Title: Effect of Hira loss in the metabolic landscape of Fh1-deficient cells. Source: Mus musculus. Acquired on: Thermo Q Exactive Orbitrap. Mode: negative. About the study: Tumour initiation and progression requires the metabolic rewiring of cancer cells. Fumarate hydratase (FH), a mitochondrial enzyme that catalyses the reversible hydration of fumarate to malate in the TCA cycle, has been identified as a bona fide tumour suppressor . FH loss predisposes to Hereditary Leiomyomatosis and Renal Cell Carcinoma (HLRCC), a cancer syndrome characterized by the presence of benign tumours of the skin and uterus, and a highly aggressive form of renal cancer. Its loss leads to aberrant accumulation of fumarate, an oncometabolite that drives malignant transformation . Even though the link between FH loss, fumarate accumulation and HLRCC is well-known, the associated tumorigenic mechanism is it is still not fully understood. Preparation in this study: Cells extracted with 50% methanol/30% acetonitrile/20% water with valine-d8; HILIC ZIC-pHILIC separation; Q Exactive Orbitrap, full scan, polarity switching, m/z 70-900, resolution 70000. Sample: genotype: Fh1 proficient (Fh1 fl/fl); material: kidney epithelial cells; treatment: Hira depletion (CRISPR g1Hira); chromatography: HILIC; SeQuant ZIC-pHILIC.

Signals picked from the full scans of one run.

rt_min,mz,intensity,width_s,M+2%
16.79,767.751,3.9e5,8,-
16.79,337.910,3.5e5,17,-
16.79,390.380,3.4e5,9,-
16.79,85.986,2.5e5,28,-
16.79,381.881,1.7e5,9,-
16.81,440.887,1.2e6,15,-
16.81,313.918,1.0e6,17,-
16.81,674.799,9.1e5,9,-
16.81,183.984,5.4e5,14,-
16.81,188.931,5.1e5,11,-
16.81,363.888,4.9e5,7,-
16.81,727.782,4.0e5,8,-
16.81,705.799,3.4e5,11,-
16.81,185.976,1.9e5,14,-
16.81,228.842,1.4e5,16,-
16.83,832.714,1.0e6,6,-
16.83,799.727,1.0e6,6,-
16.83,555.826,4.0e5,7,-
16.83,180.971,2.7e5,7,-
16.83,312.925,1.9e5,11,-
16.83,162.906,1.3e5,17,-
16.85,162.954,9.2e5,13,-
16.85,609.794,9.0e5,5,-
16.85,462.870,8.1e5,16,-
16.85,376.372,7.9e5,7,-
16.85,662.776,7.7e5,8,-
16.85,397.865,7.4e5,8,-
16.85,852.711,6.9e5,7,-
16.85,621.287,5.2e5,7,-
16.85,727.251,3.7e5,6,-
16.85,588.838,2.6e5,13,-
16.87,409.358,1.2e6,7,-
16.87,302.891,8.6e5,10,-
16.87,606.790,7.3e5,7,-
16.87,356.375,7.0e5,8,-
16.87,754.732,6.7e5,6,-
16.87,807.717,6.0e5,5,-
16.87,787.718,5.1e5,6,-
16.87,123.971,5.1e5,22,-
16.87,682.255,4.0e5,5,-
16.87,124.972,3.5e5,22,-
16.87,418.859,3.4e5,14,-
16.87,674.268,3.1e5,6,-
16.87,514.820,2.8e5,9,-
16.89,575.790,1.3e6,7,-
16.89,595.786,1.2e6,6,-
16.89,701.750,1.0e6,6,-
16.89,648.768,9.8e5,6,-
16.89,670.763,9.3e5,6,-
16.89,293.899,8.5e5,11,-
16.89,709.737,8.1e5,6,-
16.89,481.831,7.8e5,7,-
16.89,656.754,7.5e5,6,-
16.89,774.728,5.8e5,6,-
16.89,378.866,5.6e5,8,-
16.89,465.836,5.1e5,8,-
16.89,858.675,4.8e5,6,-
16.89,568.305,4.5e5,3,-
16.89,484.832,4.2e5,8,-
16.89,712.755,3.7e5,6,-
16.89,364.363,3.6e5,7,-
16.89,286.917,3.5e5,11,-
16.89,617.781,3.4e5,8,-
16.89,505.828,3.3e5,6,-
16.89,399.865,2.2e5,7,-
16.89,502.825,1.5e5,8,-
16.91,372.879,1.1e6,10,-
16.91,636.759,1.1e6,6,-
16.91,684.739,1.0e6,7,-
16.91,689.741,8.6e5,5,-
16.91,603.773,8.2e5,7,-
16.91,82.974,7.1e5,15,-
16.91,417.344,6.0e5,9,-
16.91,742.723,5.8e5,6,-
16.91,405.852,5.1e5,7,-
16.91,206.918,4.8e5,13,-
16.91,717.725,4.8e5,5,-
16.91,752.709,4.2e5,7,-
16.91,584.808,4.0e5,5,-
16.91,818.718,4.0e5,6,-
16.91,834.692,3.6e5,5,-
16.91,432.874,3.2e5,8,-
16.91,728.728,3.0e5,6,-
16.91,104.212,3.0e5,7,-
16.91,220.945,2.6e5,10,-
16.91,87.719,2.4e5,6,-
16.93,391.843,1.2e6,8,-
16.93,872.649,1.2e6,7,-
16.93,477.812,9.7e5,7,-
16.93,583.777,8.5e5,6,-
16.93,359.872,8.3e5,10,-
16.93,611.759,8.1e5,5,-
16.93,591.764,7.7e5,6,-
16.93,100.988,7.3e5,5,-
16.93,312.895,6.3e5,10,-
16.93,622.764,6.1e5,8,-
16.93,580.773,6.0e5,7,-
16.93,697.728,5.7e5,5,-
16.93,619.747,5.1e5,5,-
16.93,686.735,5.0e5,6,-
16.93,652.733,4.6e5,7,-
16.93,425.332,3.8e5,6,-
16.93,392.882,3.7e5,7,-
16.93,326.910,3.4e5,11,-
16.93,494.817,3.2e5,7,-
16.93,77.721,3.2e5,9,-
16.93,672.730,3.1e5,3,-
16.93,874.648,3.1e5,6,-
16.93,309.874,3.0e5,10,-
16.93,498.846,2.6e5,6,-
16.93,713.701,1.9e5,6,-
16.95,284.899,1.0e6,13,-
16.95,485.799,6.6e5,7,-
16.95,206.929,6.0e5,12,-
16.95,888.624,5.1e5,7,-
16.95,266.914,4.8e5,8,-
16.95,705.714,4.4e5,6,-
16.95,413.839,4.4e5,7,-
16.95,493.786,4.1e5,8,-
16.95,596.746,3.6e5,8,-
16.95,768.683,3.6e5,6,-
16.95,166.937,3.1e5,13,-
16.95,290.895,3.0e5,9,-
16.95,394.840,2.3e5,8,-
16.97,388.853,8.3e5,10,-
16.97,272.902,7.7e5,11,-
16.97,676.694,7.2e5,8,-
16.97,782.658,6.8e5,7,-
16.97,440.804,6.4e5,8,-
16.97,203.930,6.4e5,12,-
16.97,556.754,5.8e5,9,-
16.97,700.713,5.7e5,8,-
16.97,638.738,5.7e5,9,-
16.97,187.935,5.5e5,13,-
16.97,431.833,5.5e5,8,-
16.97,490.782,4.9e5,9,-
16.97,399.831,4.3e5,5,-
16.97,716.686,4.1e5,6,-
16.97,375.845,4.0e5,9,-
16.97,163.937,3.9e5,12,-
16.97,472.835,3.8e5,9,-
16.97,497.805,3.6e5,10,-
16.97,798.632,3.5e5,7,-
16.97,607.738,3.4e5,5,-
16.97,534.772,3.3e5,6,-
16.97,253.907,3.1e5,10,-
16.97,784.656,2.5e5,5,-
16.97,412.834,2.2e5,9,-
16.97,616.755,2.2e5,7,-
16.97,481.810,2.1e5,6,-
16.97,391.820,1.9e5,8,-
16.97,733.697,1.8e5,7,-
16.97,760.675,1.7e5,6,-
16.97,244.896,1.7e5,8,-
16.97,497.785,1.2e5,7,-
16.99,570.730,1.0e6,9,-
16.99,194.908,1.0e6,10,-
16.99,344.863,8.7e5,10,-
16.99,325.868,7.8e5,9,-
16.99,610.722,7.3e5,7,-
16.99,161.958,7.1e5,12,-
16.99,285.876,6.8e5,8,-
16.99,504.758,6.6e5,8,-
16.99,548.747,5.5e5,8,-
16.99,97.984,5.5e5,17,-
16.99,379.834,5.0e5,7,-
16.99,572.728,3.2e5,8,-
16.99,550.746,2.9e5,6,-
16.99,328.868,2.7e5,10,-
16.99,74.968,2.7e5,14,-
16.99,407.815,2.6e5,8,-
16.99,612.719,2.5e5,6,-
16.99,280.883,2.5e5,10,-
16.99,360.837,2.4e5,9,-
16.99,158.950,2.4e5,12,-
16.99,387.822,2.3e5,7,-
16.99,654.712,2.3e5,8,-
16.99,269.881,2.3e5,8,-
16.99,692.667,2.1e5,6,-
16.99,678.692,2.1e5,6,-
16.99,702.709,2.1e5,6,-
16.99,421.826,1.8e5,6,-
16.99,668.706,1.5e5,5,-
16.99,181.948,1.5e5,7,-
17.00,464.765,1.2e6,9,-
17.00,426.809,9.0e5,9,-
17.00,278.852,6.0e5,9,-
17.00,398.793,5.9e5,8,-
17.00,404.827,5.6e5,9,-
17.00,358.800,5.4e5,9,-
17.00,216.916,5.1e5,13,-
17.00,141.974,4.5e5,13,-
17.00,238.898,4.4e5,10,-
17.00,200.904,3.7e5,9,-
17.00,282.888,3.6e5,10,-
17.00,322.842,2.6e5,8,-
17.00,288.875,2.5e5,9,-
17.00,510.791,2.3e5,7,-
17.00,428.807,2.3e5,8,-
17.00,400.791,1.9e5,9,-
